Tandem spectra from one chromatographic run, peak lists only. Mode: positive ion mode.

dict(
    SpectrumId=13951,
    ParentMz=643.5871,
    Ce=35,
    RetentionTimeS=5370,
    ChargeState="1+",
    mz=[368.2107, 503.1378, 556.2857, 598.5330, 608.8287, 609.4348, 612.5143, 625.4455, 626.4520, 627.2941],
    intensity=[260, 326, 451, 303, 725, 288, 330, 260, 999, 512]
)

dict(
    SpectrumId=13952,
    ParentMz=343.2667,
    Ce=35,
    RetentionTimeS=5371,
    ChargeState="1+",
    mz=[109.0683, 123.0379, 197.0742, 255.2030, 307.2809, 325.2368],
    intensity=[28, 28, 33, 38, 37, 999]
)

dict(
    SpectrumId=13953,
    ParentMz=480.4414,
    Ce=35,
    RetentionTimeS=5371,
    mz=[248.2496, 308.3666, 321.2485, 393.3400, 420.3014, 421.0635, 422.2410, 423.1689, 462.3431, 463.3702],
    intensity=[143, 173, 136, 364, 370, 237, 214, 176, 999, 314]
)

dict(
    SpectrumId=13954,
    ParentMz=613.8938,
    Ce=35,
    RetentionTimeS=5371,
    mz=[425.3060, 465.3299, 481.3015, 483.1266, 499.2485, 525.7026, 553.2267, 567.3804, 595.2093, 596.0840],
    intensity=[461, 366, 498, 485, 342, 421, 627, 475, 999, 535]
)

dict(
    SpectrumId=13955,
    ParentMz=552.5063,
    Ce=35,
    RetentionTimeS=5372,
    mz=[293.0363, 349.1714, 363.2741, 490.5269, 492.5174, 493.3583, 494.5142, 506.1160, 534.3147, 535.3890],
    intensity=[135, 114, 121, 144, 234, 121, 301, 119, 609, 999]
)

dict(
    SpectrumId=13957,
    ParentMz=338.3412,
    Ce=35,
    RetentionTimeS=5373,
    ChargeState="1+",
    mz=[135.0485, 149.0885, 163.1469, 198.1093, 226.2583, 240.2191, 254.2020, 268.2629, 320.2189, 321.3062],
    intensity=[58, 59, 54, 64, 55, 71, 63, 85, 114, 999]
)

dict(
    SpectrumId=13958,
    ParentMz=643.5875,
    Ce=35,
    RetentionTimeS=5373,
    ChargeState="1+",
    mz=[307.1747, 431.2247, 481.5726, 512.2827, 531.3664, 547.1581, 595.2166, 608.9451, 626.3868, 627.3168],
    intensity=[311, 420, 660, 475, 309, 378, 533, 999, 739, 396]
)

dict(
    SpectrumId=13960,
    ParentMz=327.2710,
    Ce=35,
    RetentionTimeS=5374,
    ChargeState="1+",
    mz=[174.8325, 181.1710, 197.0333, 251.0272, 253.0334, 255.1028, 269.2481, 283.1721, 311.1287, 312.1564],
    intensity=[72, 65, 70, 154, 250, 101, 58, 56, 999, 71]
)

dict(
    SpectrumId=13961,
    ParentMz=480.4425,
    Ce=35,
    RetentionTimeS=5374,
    mz=[232.9453, 277.1512, 306.2955, 321.2644, 337.1575, 381.1872, 419.9833, 435.3290, 462.2785, 463.2867],
    intensity=[145, 153, 269, 145, 202, 146, 615, 168, 999, 469]
)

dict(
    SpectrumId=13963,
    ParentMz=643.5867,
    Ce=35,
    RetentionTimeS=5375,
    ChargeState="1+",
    mz=[279.2546, 323.1442, 495.4640, 497.5817, 525.3039, 541.5018, 555.4894, 569.2344, 583.4620, 625.3295],
    intensity=[313, 314, 389, 341, 319, 329, 495, 545, 314, 999]
)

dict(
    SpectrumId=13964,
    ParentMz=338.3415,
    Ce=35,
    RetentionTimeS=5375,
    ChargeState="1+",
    mz=[135.0797, 149.0951, 177.1536, 212.1087, 240.1562, 254.3072, 268.2979, 303.3616, 320.3753, 321.2991],
    intensity=[45, 60, 52, 84, 61, 60, 45, 706, 149, 999]
)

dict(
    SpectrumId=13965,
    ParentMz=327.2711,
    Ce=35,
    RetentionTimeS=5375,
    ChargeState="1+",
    mz=[136.9290, 174.9796, 214.9020, 239.1379, 249.2771, 250.9965, 252.9396, 255.0672, 298.2057, 311.2558],
    intensity=[41, 53, 86, 38, 41, 152, 244, 159, 47, 999]
)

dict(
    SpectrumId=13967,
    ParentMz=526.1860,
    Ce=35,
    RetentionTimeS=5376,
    mz=[365.3040, 380.1971, 437.5246, 449.3889, 465.4903, 466.1693, 489.6563, 506.2386, 507.4882, 508.3181],
    intensity=[195, 202, 193, 250, 223, 270, 243, 283, 999, 968]
)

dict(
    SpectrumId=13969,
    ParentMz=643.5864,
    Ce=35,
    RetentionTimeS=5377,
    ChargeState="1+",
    mz=[321.3631, 470.9619, 473.4149, 513.2407, 555.3222, 569.4153, 581.3295, 583.3650, 585.4811, 625.4151],
    intensity=[999, 623, 437, 712, 741, 872, 462, 678, 436, 760]
)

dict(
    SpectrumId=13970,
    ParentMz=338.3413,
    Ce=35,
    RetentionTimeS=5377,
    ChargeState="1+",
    mz=[135.1706, 177.1687, 212.2585, 226.2534, 240.1649, 254.3060, 268.2859, 303.3694, 320.3781, 321.3572],
    intensity=[46, 49, 72, 65, 56, 75, 55, 716, 154, 999]
)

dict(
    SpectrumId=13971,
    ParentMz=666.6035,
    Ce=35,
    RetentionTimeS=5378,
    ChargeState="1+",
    mz=[321.2998, 407.3606, 461.3983, 479.3481, 509.4529, 593.6104, 607.3419, 631.9952, 649.1382, 649.8107],
    intensity=[270, 325, 281, 290, 258, 400, 656, 428, 999, 505]
)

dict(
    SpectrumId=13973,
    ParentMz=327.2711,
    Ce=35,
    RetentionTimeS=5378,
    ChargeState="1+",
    mz=[122.8508, 137.0819, 174.9963, 183.1079, 197.1577, 251.0298, 252.9665, 255.1362, 297.3008, 311.1522],
    intensity=[52, 88, 60, 69, 55, 212, 208, 145, 77, 999]
)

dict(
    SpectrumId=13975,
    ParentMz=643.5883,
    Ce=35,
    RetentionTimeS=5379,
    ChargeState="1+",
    mz=[180.9744, 329.3524, 395.2672, 419.2909, 425.2467, 543.3776, 553.1089, 608.8569, 619.7263, 625.3198],
    intensity=[141, 128, 133, 167, 163, 138, 138, 170, 122, 999]
)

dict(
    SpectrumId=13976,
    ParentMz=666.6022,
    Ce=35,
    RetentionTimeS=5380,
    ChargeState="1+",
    mz=[311.1399, 379.2478, 435.4282, 493.4701, 536.4802, 593.3963, 607.4593, 621.4039, 624.2267, 649.5040],
    intensity=[199, 260, 170, 170, 155, 238, 695, 279, 175, 999]
)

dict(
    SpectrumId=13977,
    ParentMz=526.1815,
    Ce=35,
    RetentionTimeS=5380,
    mz=[291.1021, 333.0161, 351.2619, 366.2261, 379.2824, 456.2505, 467.3854, 507.3482, 508.2132, 509.3406],
    intensity=[182, 233, 205, 318, 245, 210, 304, 430, 999, 503]
)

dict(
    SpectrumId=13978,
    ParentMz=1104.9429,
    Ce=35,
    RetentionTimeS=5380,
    mz=[451.3897, 527.4530, 574.3472, 745.8329, 900.9979, 956.9659, 1086.4521],
    intensity=[835, 504, 999, 647, 805, 779, 846]
)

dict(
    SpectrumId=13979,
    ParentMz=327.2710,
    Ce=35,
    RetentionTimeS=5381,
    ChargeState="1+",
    mz=[156.0773, 214.1132, 228.0830, 249.0638, 250.2417, 282.1448, 292.2718, 297.0458, 310.2123, 311.2203],
    intensity=[41, 35, 47, 58, 78, 35, 50, 81, 999, 45]
)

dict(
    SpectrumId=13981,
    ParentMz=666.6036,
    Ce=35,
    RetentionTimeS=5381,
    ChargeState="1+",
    mz=[284.2221, 424.4570, 439.3358, 564.4517, 578.6521, 592.3590, 606.4355, 608.3899, 648.4731, 649.4097],
    intensity=[123, 130, 105, 135, 208, 183, 282, 130, 999, 422]
)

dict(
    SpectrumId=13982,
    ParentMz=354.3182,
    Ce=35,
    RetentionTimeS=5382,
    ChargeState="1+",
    mz=[295.2486, 313.1490, 326.3509, 330.9969, 336.2768, 337.2474],
    intensity=[59, 999, 21, 424, 534, 26]
)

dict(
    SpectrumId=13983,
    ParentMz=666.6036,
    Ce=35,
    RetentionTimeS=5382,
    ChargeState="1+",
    mz=[335.2357, 337.1527, 365.2716, 421.1605, 423.1362, 439.5313, 479.4257, 593.4889, 607.4263, 649.4854],
    intensity=[272, 332, 293, 287, 258, 277, 270, 356, 511, 999]
)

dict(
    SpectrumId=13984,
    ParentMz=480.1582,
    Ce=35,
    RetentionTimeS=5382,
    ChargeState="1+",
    mz=[224.0498, 361.7161, 391.2800, 392.4295, 419.1994, 421.3966, 422.4575, 433.3047, 460.8286, 461.4648],
    intensity=[179, 137, 298, 230, 445, 384, 333, 187, 227, 999]
)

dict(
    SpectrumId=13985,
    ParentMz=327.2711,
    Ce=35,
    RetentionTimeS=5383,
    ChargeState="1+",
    mz=[111.0418, 214.0462, 228.1339, 249.2773, 250.2327, 282.2758, 292.1451, 297.1594, 310.1513, 311.1880],
    intensity=[39, 50, 38, 36, 41, 30, 63, 87, 999, 49]
)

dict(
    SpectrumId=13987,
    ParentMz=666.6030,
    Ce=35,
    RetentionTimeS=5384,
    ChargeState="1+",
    mz=[311.3625, 464.3349, 534.1354, 536.4034, 576.6389, 606.0698, 625.2640, 631.4046, 648.4277, 649.4572],
    intensity=[433, 184, 256, 209, 345, 540, 206, 194, 782, 999]
)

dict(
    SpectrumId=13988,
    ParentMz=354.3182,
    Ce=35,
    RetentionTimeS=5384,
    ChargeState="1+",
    mz=[295.1815, 313.1915, 330.9970, 336.2354],
    intensity=[78, 999, 425, 641]
)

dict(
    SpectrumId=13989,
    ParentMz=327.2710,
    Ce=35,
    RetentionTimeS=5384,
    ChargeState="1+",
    mz=[165.1576, 212.9373, 214.0941, 228.1632, 250.2954, 268.0369, 282.1874, 297.1873, 300.3435, 310.1770],
    intensity=[22, 27, 25, 27, 71, 22, 53, 83, 28, 999]
)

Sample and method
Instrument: LTQ-FT (Thermo Fisher Scientific)
This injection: blank or medium control
Study: LC-MS analysis of parsley
